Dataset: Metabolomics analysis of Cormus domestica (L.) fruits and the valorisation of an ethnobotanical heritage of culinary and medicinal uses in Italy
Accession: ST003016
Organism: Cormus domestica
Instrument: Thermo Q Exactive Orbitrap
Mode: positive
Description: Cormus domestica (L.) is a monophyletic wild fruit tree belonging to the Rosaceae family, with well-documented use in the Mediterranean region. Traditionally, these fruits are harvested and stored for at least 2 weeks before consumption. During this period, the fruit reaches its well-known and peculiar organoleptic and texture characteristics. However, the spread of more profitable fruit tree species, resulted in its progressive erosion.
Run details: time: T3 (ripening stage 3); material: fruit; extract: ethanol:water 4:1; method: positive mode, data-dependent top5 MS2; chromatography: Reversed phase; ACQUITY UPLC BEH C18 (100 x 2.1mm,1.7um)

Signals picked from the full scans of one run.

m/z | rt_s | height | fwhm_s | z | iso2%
363.310 | 618 | 9.7e5 | 5 | - | -
381.337 | 618 | 9.4e5 | 4 | - | -
467.349 | 618 | 9.2e5 | 4 | - | -
195.122 | 618 | 7.2e5 | 6 | - | -
357.147 | 618 | 6.1e5 | 5 | - | -
151.096 | 618 | 5.6e5 | 4 | - | -
205.005 | 618 | 5.2e5 | 41 | - | -
149.018 | 618 | 5.1e5 | 18 | - | -
505.386 | 618 | 5.0e5 | 28 | - | -
517.370 | 619 | 4.8e6 | 6 | 1 | -
447.344 | 619 | 8.0e5 | 5 | - | -
402.258 | 619 | 6.9e5 | 9 | - | -
380.245 | 619 | 6.7e5 | 5 | - | -
451.362 | 619 | 5.8e5 | 3 | - | -
407.336 | 619 | 5.7e5 | 5 | - | -
322.243 | 619 | 5.3e5 | 5 | - | -
362.166 | 619 | 5.7e6 | 2 | - | -
344.217 | 619 | 5.3e6 | 2 | - | -
561.396 | 619 | 3.4e6 | 6 | 1 | -
468.389 | 619 | 2.6e6 | 5 | 1 | -
605.422 | 619 | 2.5e6 | 5 | 1 | -
512.415 | 619 | 2.5e6 | 6 | 1 | -
424.363 | 619 | 2.1e6 | 5 | - | -
322.222 | 619 | 1.7e6 | 3 | - | -
649.449 | 619 | 1.3e6 | 5 | 1 | -
513.356 | 619 | 8.4e5 | 5 | - | -
693.475 | 619 | 7.1e5 | 4 | - | -
688.520 | 619 | 6.7e5 | 4 | - | -
405.334 | 619 | 4.8e5 | 8 | - | -
237.221 | 620 | 6.4e6 | 3 | - | -
299.305 | 620 | 5.7e6 | 3 | - | -
292.203 | 620 | 5.4e6 | 3 | - | -
285.290 | 620 | 2.0e6 | 4 | - | -
556.441 | 620 | 2.0e6 | 5 | 1 | -
219.210 | 620 | 2.0e6 | 4 | - | -
600.467 | 620 | 1.6e6 | 5 | 1 | -
399.178 | 620 | 1.1e6 | 3 | - | -
644.494 | 620 | 1.1e6 | 5 | - | -
347.292 | 620 | 5.3e5 | 10 | - | -
424.272 | 620 | 5.2e5 | 3 | - | -
279.647 | 621 | 4.0e6 | 3 | - | -
349.307 | 621 | 6.7e5 | 5 | - | -
437.323 | 621 | 6.1e5 | 5 | - | -
500.274 | 622 | 4.4e6 | 3 | - | -
313.177 | 622 | 3.2e6 | 2 | - | -
277.214 | 622 | 2.1e6 | 4 | - | -
329.245 | 622 | 1.6e6 | 5 | - | -
179.070 | 622 | 1.3e6 | 2 | - | -
162.992 | 622 | 9.4e5 | 18 | - | -
291.195 | 622 | 8.2e5 | 2 | - | -
325.235 | 623 | 3.5e6 | 3 | - | -
375.250 | 623 | 2.2e6 | 5 | - | -
326.200 | 623 | 1.5e6 | 5 | - | -
477.354 | 623 | 6.5e5 | 11 | - | -
253.213 | 623 | 4.2e6 | 3 | - | -
493.328 | 623 | 2.2e6 | 3 | 1 | -
279.232 | 623 | 1.3e6 | 6 | - | -
371.219 | 623 | 1.1e6 | 2 | - | -
171.138 | 623 | 4.8e5 | 8 | - | -
374.302 | 624 | 1.5e6 | 3 | - | -
433.328 | 624 | 8.9e5 | 6 | - | -
465.282 | 625 | 3.1e6 | 5 | 1 | -
275.258 | 625 | 2.4e6 | 3 | - | -
629.402 | 625 | 1.8e6 | 4 | - | -
295.263 | 625 | 1.6e6 | 7 | - | -
377.302 | 625 | 1.5e6 | 3 | - | -
141.958 | 625 | 1.4e6 | 11 | - | -
443.204 | 625 | 7.0e5 | 3 | - | -
429.318 | 626 | 6.3e6 | 3 | 1 | -
473.344 | 626 | 4.0e6 | 3 | 1 | -
88.991 | 626 | 1.2e6 | 44 | - | -
361.234 | 627 | 2.0e6 | 4 | - | -
267.229 | 627 | 1.2e6 | 13 | - | -
335.221 | 627 | 8.9e5 | 5 | - | -
357.203 | 627 | 3.5e6 | 4 | 1 | -
315.253 | 627 | 2.8e6 | 6 | - | -
305.245 | 627 | 1.2e6 | 22 | - | -
379.281 | 627 | 5.2e5 | 7 | - | -
431.349 | 628 | 9.4e5 | 5 | - | -
445.328 | 628 | 6.5e5 | 3 | - | -
111.080 | 628 | 6.0e5 | 19 | - | -
117.982 | 628 | 5.5e5 | 95 | - | -
217.143 | 628 | 5.3e5 | 40 | - | -
283.282 | 628 | 4.9e5 | 7 | - | -
388.182 | 629 | 6.5e6 | 3 | 1 | 62
348.238 | 629 | 4.8e6 | 3 | - | -
311.306 | 629 | 3.5e6 | 3 | - | -
339.337 | 629 | 3.2e6 | 3 | - | -
392.177 | 629 | 2.8e6 | 3 | - | -
380.187 | 629 | 2.7e6 | 3 | - | -
184.169 | 629 | 2.3e6 | 3 | - | -
75.560 | 629 | 2.2e6 | 3 | - | -
432.203 | 629 | 2.1e6 | 3 | - | -
198.185 | 629 | 2.1e6 | 3 | - | -
438.220 | 629 | 2.0e6 | 3 | - | -
156.138 | 629 | 1.7e6 | 3 | - | -
142.123 | 629 | 1.6e6 | 3 | - | -
382.189 | 629 | 1.4e6 | 3 | - | -
109.101 | 629 | 1.4e6 | 4 | - | -
196.169 | 629 | 1.4e6 | 3 | - | -
114.091 | 629 | 1.1e6 | 12 | - | -
128.107 | 629 | 9.0e5 | 3 | - | -
535.360 | 629 | 8.5e5 | 3 | - | -
579.386 | 629 | 8.2e5 | 3 | - | -
107.070 | 629 | 6.5e5 | 9 | - | -
335.125 | 629 | 5.4e5 | 41 | - | -
327.178 | 629 | 4.8e5 | 40 | - | -
351.250 | 630 | 2.7e6 | 5 | 1 | -
350.326 | 630 | 2.0e6 | 6 | - | -
707.491 | 630 | 1.1e6 | 6 | 1 | -
195.122 | 630 | 1.0e6 | 6 | - | -
333.300 | 630 | 7.9e5 | 4 | - | -
406.789 | 630 | 6.2e5 | 4 | - | -
365.240 | 630 | 6.1e5 | 5 | - | -
751.517 | 630 | 5.5e5 | 5 | - | -
413.287 | 630 | 5.3e5 | 5 | - | -
407.313 | 630 | 4.8e5 | 6 | - | -
575.412 | 631 | 5.1e6 | 6 | 1 | -
394.352 | 631 | 3.8e6 | 5 | 1 | -
438.378 | 631 | 3.7e6 | 6 | 1 | -
526.431 | 631 | 3.6e6 | 6 | 1 | -
482.405 | 631 | 3.4e6 | 6 | 1 | -
619.438 | 631 | 3.4e6 | 6 | 1 | -
277.214 | 631 | 2.6e6 | 5 | - | -
663.464 | 631 | 2.2e6 | 6 | 1 | -
326.245 | 631 | 2.0e6 | 10 | 1 | -
377.326 | 631 | 1.9e6 | 5 | - | -
151.096 | 631 | 1.6e6 | 4 | - | -
658.509 | 631 | 1.1e6 | 6 | 1 | -
387.253 | 631 | 1.0e6 | 6 | 2 | -
421.352 | 631 | 1.0e6 | 4 | - | -
421.329 | 631 | 8.3e5 | 6 | - | -
422.384 | 631 | 7.8e5 | 4 | - | -
465.378 | 631 | 6.9e5 | 5 | - | -
378.357 | 631 | 5.8e5 | 3 | - | -
267.647 | 631 | 5.9e6 | 3 | - | -
433.365 | 631 | 3.0e6 | 4 | - | -
378.269 | 631 | 2.8e6 | 2 | - | -
586.309 | 631 | 2.0e6 | 3 | - | -
369.261 | 631 | 6.7e5 | 6 | - | -
352.216 | 632 | 3.4e6 | 2 | - | -
297.279 | 632 | 2.7e6 | 3 | - | -
570.457 | 632 | 2.5e6 | 6 | 1 | -
614.483 | 632 | 1.7e6 | 6 | - | -
461.360 | 632 | 1.4e6 | 5 | 1 | -
325.235 | 632 | 1.1e6 | 2 | - | -
259.066 | 632 | 6.5e5 | 41 | - | -
373.307 | 632 | 6.4e5 | 3 | - | -
481.313 | 633 | 1.6e6 | 3 | - | -
349.235 | 634 | 5.4e5 | 16 | - | -
405.204 | 634 | 5.3e5 | 7 | - | -
353.341 | 635 | 2.2e6 | 2 | - | -
339.250 | 635 | 1.9e6 | 6 | - | -
441.282 | 635 | 1.6e6 | 5 | 1 | -
499.128 | 635 | 5.6e5 | 3 | - | -
319.261 | 635 | 4.9e5 | 5 | - | -
372.310 | 635 | 1.7e6 | 4 | - | -
439.236 | 635 | 9.3e5 | 4 | - | -
383.277 | 635 | 6.2e5 | 6 | - | -
351.250 | 636 | 2.1e6 | 5 | - | -
352.262 | 636 | 8.8e5 | 5 | - | -
162.991 | 636 | 8.6e5 | 10 | - | -
149.007 | 636 | 5.2e5 | 8 | - | -
149.006 | 637 | 5.6e5 | 40 | - | -
479.349 | 638 | 4.9e6 | 3 | 1 | -
306.279 | 638 | 3.2e6 | 4 | - | -
191.179 | 638 | 3.1e6 | 3 | - | -
681.454 | 638 | 1.7e6 | 5 | 1 | -
282.221 | 638 | 1.7e6 | 4 | - | -
417.297 | 638 | 1.7e6 | 4 | - | -
725.480 | 638 | 1.1e6 | 4 | 1 | -
676.499 | 638 | 8.0e5 | 4 | - | -
769.507 | 638 | 7.0e5 | 3 | - | -
329.245 | 638 | 5.8e5 | 5 | - | -
720.525 | 638 | 5.4e5 | 3 | - | -
549.376 | 639 | 4.6e6 | 3 | 1 | -
505.349 | 639 | 4.4e6 | 4 | 1 | -
461.323 | 639 | 4.2e6 | 3 | 1 | -
593.402 | 639 | 3.8e6 | 4 | 1 | -
294.219 | 639 | 3.5e6 | 5 | 1 | -
637.428 | 639 | 2.6e6 | 4 | 1 | -
501.331 | 639 | 1.7e6 | 3 | 1 | -
588.447 | 639 | 1.2e6 | 3 | - | -
467.297 | 639 | 1.1e6 | 4 | - | -
544.420 | 639 | 1.1e6 | 2 | - | -
632.473 | 639 | 8.8e5 | 4 | - | -
500.394 | 639 | 7.7e5 | 3 | - | -
371.162 | 639 | 6.9e5 | 6 | - | -
427.303 | 639 | 6.0e5 | 9 | - | -
405.333 | 639 | 4.3e6 | 4 | - | -
449.360 | 639 | 2.4e6 | 6 | 1 | -
457.367 | 639 | 1.3e6 | 4 | - | -
339.157 | 639 | 1.1e6 | 3 | - | -
537.376 | 639 | 6.2e5 | 5 | - | -
246.898 | 639 | 5.8e5 | 51 | - | -
231.047 | 639 | 5.7e5 | 41 | - | -
401.266 | 640 | 2.6e6 | 3 | - | -
316.261 | 640 | 1.4e6 | 3 | - | -
379.283 | 640 | 9.1e5 | 4 | - | -
177.164 | 640 | 8.3e5 | 5 | - | -
281.245 | 640 | 5.7e5 | 3 | - | -
325.271 | 641 | 5.4e6 | 5 | 1 | -
445.365 | 641 | 2.6e6 | 5 | - | -
184.973 | 641 | 1.8e6 | 14 | - | -
204.957 | 641 | 6.0e5 | 41 | - | -
501.376 | 642 | 6.4e6 | 6 | 1 | -
545.401 | 642 | 3.9e6 | 6 | 1 | -
589.427 | 642 | 2.6e6 | 5 | 1 | -
540.446 | 642 | 1.7e6 | 6 | - | -
452.394 | 642 | 1.6e6 | 5 | 1 | -
313.273 | 642 | 1.6e6 | 8 | - | -
496.420 | 642 | 1.6e6 | 6 | - | -
408.368 | 642 | 1.6e6 | 6 | - | -
633.454 | 642 | 1.6e6 | 5 | 1 | -
584.472 | 642 | 1.3e6 | 6 | - | -
628.499 | 642 | 9.4e5 | 5 | - | -
151.096 | 642 | 8.8e5 | 6 | - | -
364.342 | 642 | 8.7e5 | 5 | - | -
290.245 | 643 | 5.3e6 | 2 | - | -
677.480 | 643 | 1.0e6 | 5 | - | -
391.341 | 643 | 7.3e5 | 5 | - | -
672.525 | 643 | 6.5e5 | 5 | - | -
76.064 | 643 | 5.5e6 | 3 | - | -
247.242 | 643 | 4.9e6 | 2 | - | -
313.320 | 643 | 4.9e6 | 4 | - | -
70.569 | 643 | 4.8e6 | 2 | - | -
341.353 | 643 | 4.7e6 | 4 | - | -
434.218 | 643 | 4.5e6 | 4 | - | -
382.203 | 643 | 4.4e6 | 4 | - | -
394.193 | 643 | 3.8e6 | 4 | - | -
440.235 | 643 | 3.8e6 | 4 | - | -
350.253 | 643 | 3.5e6 | 4 | - | -
484.325 | 643 | 2.9e6 | 3 | - | -
382.279 | 643 | 2.8e6 | 4 | - | -
73.239 | 643 | 2.5e6 | 2 | - | -
502.206 | 643 | 2.2e6 | 3 | - | -
384.205 | 643 | 2.0e6 | 3 | - | -
83.085 | 643 | 1.4e6 | 2 | - | -
381.207 | 643 | 1.3e6 | 3 | - | -
301.074 | 643 | 1.1e6 | 5 | - | -
721.507 | 643 | 9.2e5 | 5 | - | -
425.287 | 643 | 6.5e5 | 14 | - | -
125.096 | 643 | 5.9e5 | 12 | - | -
111.080 | 643 | 5.4e5 | 7 | - | -
356.279 | 644 | 2.7e6 | 3 | - | -
447.344 | 645 | 2.1e6 | 5 | - | -
324.217 | 645 | 6.5e5 | 7 | - | -
149.023 | 646 | 1.4e6 | 9 | - | -
347.255 | 646 | 1.9e6 | 6 | - | -
419.349 | 646 | 8.8e5 | 4 | - | -
249.185 | 648 | 6.3e6 | 3 | 1 | -
361.235 | 648 | 4.7e6 | 3 | 1 | -
325.211 | 648 | 4.6e6 | 3 | - | -
483.380 | 648 | 1.9e6 | 2 | - | -
466.534 | 648 | 1.8e6 | 3 | - | -
384.310 | 648 | 1.3e6 | 4 | - | -
265.179 | 648 | 1.2e6 | 3 | - | -
140.068 | 648 | 8.3e5 | 18 | - | -
357.299 | 649 | 2.8e6 | 4 | - | -
374.326 | 649 | 2.5e6 | 5 | - | -
395.255 | 649 | 2.5e6 | 5 | - | -
441.252 | 649 | 2.3e6 | 4 | - | -
447.269 | 649 | 1.8e6 | 4 | - | -
141.958 | 649 | 1.1e6 | 9 | - | -
509.360 | 650 | 1.5e6 | 4 | - | -
337.271 | 650 | 1.2e6 | 5 | - | -
377.302 | 650 | 8.3e5 | 4 | - | -
473.396 | 650 | 7.5e5 | 5 | - | -
408.308 | 650 | 5.4e6 | 2 | - | -
228.195 | 650 | 2.8e6 | 2 | - | -
250.177 | 650 | 2.1e6 | 2 | - | -
365.266 | 650 | 8.1e5 | 18 | - | -
149.007 | 650 | 5.8e5 | 3 | - | -
573.146 | 651 | 9.1e5 | 3 | - | -
104.107 | 652 | 4.3e6 | 3 | - | -
475.412 | 652 | 1.4e6 | 3 | - | -
503.406 | 652 | 7.5e5 | 8 | - | -
406.329 | 653 | 1.6e6 | 3 | - | -
149.023 | 653 | 1.4e6 | 11 | - | -
377.211 | 653 | 1.1e6 | 6 | - | -
141.958 | 653 | 1.1e6 | 6 | - | -
323.255 | 654 | 2.6e6 | 3 | - | -
145.049 | 654 | 1.9e6 | 9 | - | -
305.245 | 654 | 1.2e6 | 3 | - | -
162.992 | 654 | 8.7e5 | 29 | - | -
116.981 | 654 | 5.3e5 | 25 | - | -
149.007 | 655 | 6.2e5 | 9 | - | -
417.370 | 656 | 2.3e6 | 2 | - | -
349.271 | 657 | 2.2e6 | 3 | - | -
429.276 | 658 | 1.3e6 | 4 | 1 | -
408.347 | 658 | 1.0e6 | 5 | - | -
436.378 | 658 | 5.9e5 | 4 | - | -
508.581 | 659 | 1.5e6 | 3 | 1 | -
447.380 | 659 | 1.0e6 | 3 | - | -
595.285 | 659 | 1.0e6 | 4 | - | -
491.407 | 659 | 8.8e5 | 5 | - | -
219.026 | 659 | 4.9e5 | 15 | - | -
149.006 | 659 | 7.1e5 | 21 | - | -
475.236 | 662 | 5.2e6 | 2 | - | -
121.028 | 662 | 2.4e6 | 2 | - | -
167.033 | 662 | 2.1e6 | 3 | - | -
499.202 | 662 | 2.1e6 | 3 | - | -
507.263 | 662 | 1.4e6 | 3 | - | -
549.241 | 662 | 1.1e6 | 3 | - | -
459.258 | 662 | 9.7e5 | 3 | - | -
492.406 | 662 | 5.2e5 | 5 | - | -
279.159 | 662 | 5.4e6 | 4 | 1 | -
71.085 | 662 | 9.0e5 | 3 | - | -
115.075 | 662 | 5.3e5 | 21 | - | -
473.344 | 662 | 4.9e5 | 140 | - | -
455.268 | 663 | 5.6e6 | 3 | - | -
432.368 | 663 | 4.5e6 | 3 | - | -
430.389 | 663 | 4.2e6 | 3 | - | -
259.190 | 663 | 3.4e6 | 3 | - | -
400.342 | 663 | 3.0e6 | 4 | - | -
402.358 | 663 | 2.5e6 | 3 | - | -
143.070 | 663 | 1.8e6 | 3 | - | -
101.060 | 663 | 1.5e6 | 3 | - | -
273.206 | 663 | 1.1e6 | 4 | - | -
671.449 | 663 | 5.4e5 | 4 | - | -
536.612 | 665 | 2.0e6 | 4 | 1 | -
548.612 | 665 | 8.5e5 | 3 | - | -
149.006 | 666 | 6.1e5 | 7 | - | -
487.245 | 666 | 1.5e6 | 2 | - | -
338.341 | 666 | 1.3e6 | 3 | - | -
135.002 | 666 | 7.1e5 | 142 | - | -
162.991 | 668 | 8.4e5 | 3 | - | -
203.062 | 668 | 5.8e5 | 12 | - | -
149.023 | 669 | 2.3e6 | 11 | - | -
324.326 | 672 | 3.8e6 | 3 | - | -
346.308 | 672 | 3.4e6 | 3 | - | -
141.958 | 672 | 1.2e6 | 9 | - | -
116.981 | 673 | 6.0e5 | 21 | - | -
350.341 | 674 | 1.6e6 | 3 | - | -
312.326 | 675 | 1.8e6 | 2 | - | -
334.308 | 675 | 1.7e6 | 3 | - | -
464.373 | 676 | 1.5e6 | 10 | 1 | -
162.991 | 676 | 9.4e5 | 10 | - | -
478.388 | 677 | 2.0e6 | 8 | 1 | -
553.407 | 677 | 1.2e6 | 3 | - | -
492.404 | 677 | 6.7e5 | 9 | - | -
811.605 | 677 | 5.7e5 | 7 | - | -
859.605 | 677 | 5.5e5 | 6 | 1 | -
509.285 | 677 | 5.4e5 | 7 | - | -
457.271 | 677 | 1.8e6 | 8 | 1 | -
831.573 | 677 | 6.8e5 | 7 | - | -
141.958 | 678 | 1.1e6 | 8 | - | -
579.423 | 679 | 1.8e6 | 3 | - | -
149.006 | 679 | 6.7e5 | 12 | - | -
324.216 | 680 | 5.0e5 | 59 | - | -
149.023 | 681 | 2.0e6 | 15 | - | -
433.330 | 681 | 8.3e5 | 7 | - | -
455.313 | 681 | 3.6e6 | 7 | 1 | -
162.991 | 681 | 1.0e6 | 7 | - | -
701.493 | 681 | 7.4e5 | 5 | - | -
223.130 | 685 | 5.1e5 | 180 | - | -
425.360 | 687 | 9.1e5 | 3 | - | -
141.958 | 689 | 9.9e5 | 6 | - | -
465.334 | 689 | 2.4e6 | 3 | - | -
472.436 | 689 | 1.2e6 | 5 | - | -
517.347 | 689 | 7.3e5 | 2 | - | -
427.378 | 690 | 5.7e6 | 3 | 1 | -
352.357 | 690 | 2.5e6 | 2 | - | -
374.339 | 690 | 2.1e6 | 2 | - | -
444.404 | 690 | 1.6e6 | 3 | - | -
905.756 | 691 | 1.6e6 | 25 | 1 | -
141.958 | 691 | 9.6e5 | 10 | - | -
149.006 | 691 | 7.3e5 | 22 | - | -
469.328 | 693 | 3.2e6 | 4 | 1 | -
447.344 | 693 | 3.1e6 | 7 | 1 | -
116.990 | 693 | 6.0e5 | 28 | - | -
394.346 | 694 | 3.4e6 | 2 | - | -
149.023 | 695 | 1.7e6 | 9 | - | -
203.044 | 696 | 4.9e5 | 8 | - | -
149.006 | 697 | 8.0e5 | 11 | - | -
149.006 | 700 | 8.4e5 | 18 | - | -
149.023 | 704 | 1.6e6 | 11 | - | -
469.328 | 704 | 1.3e6 | 3 | - | -
116.990 | 704 | 5.4e5 | 17 | - | -
610.184 | 704 | 4.7e6 | 2 | 1 | -
141.958 | 706 | 8.2e5 | 12 | - | -
631.574 | 707 | 1.5e6 | 3 | - | -
659.521 | 708 | 7.9e5 | 7 | 1 | -
149.006 | 708 | 7.8e5 | 17 | - | -
691.548 | 708 | 5.8e5 | 6 | - | -
149.018 | 710 | 7.1e5 | 42 | - | -
203.042 | 711 | 5.6e5 | 120 | - | -
408.919 | 711 | 4.9e5 | 127 | - | -
149.006 | 711 | 8.3e5 | 18 | - | -
657.506 | 712 | 1.3e6 | 9 | 1 | -
149.018 | 715 | 6.8e5 | 31 | - | -
116.990 | 715 | 5.7e5 | 11 | - | -
241.141 | 717 | 1.2e6 | 149 | - | -
149.006 | 718 | 8.8e5 | 20 | - | -
141.958 | 719 | 8.4e5 | 14 | - | -
245.115 | 719 | 8.5e5 | 130 | - | -
585.355 | 722 | 5.7e6 | 4 | 1 | -
592.457 | 722 | 5.3e6 | 3 | 1 | -
620.488 | 722 | 3.4e6 | 3 | - | -
305.138 | 722 | 2.1e6 | 2 | - | -
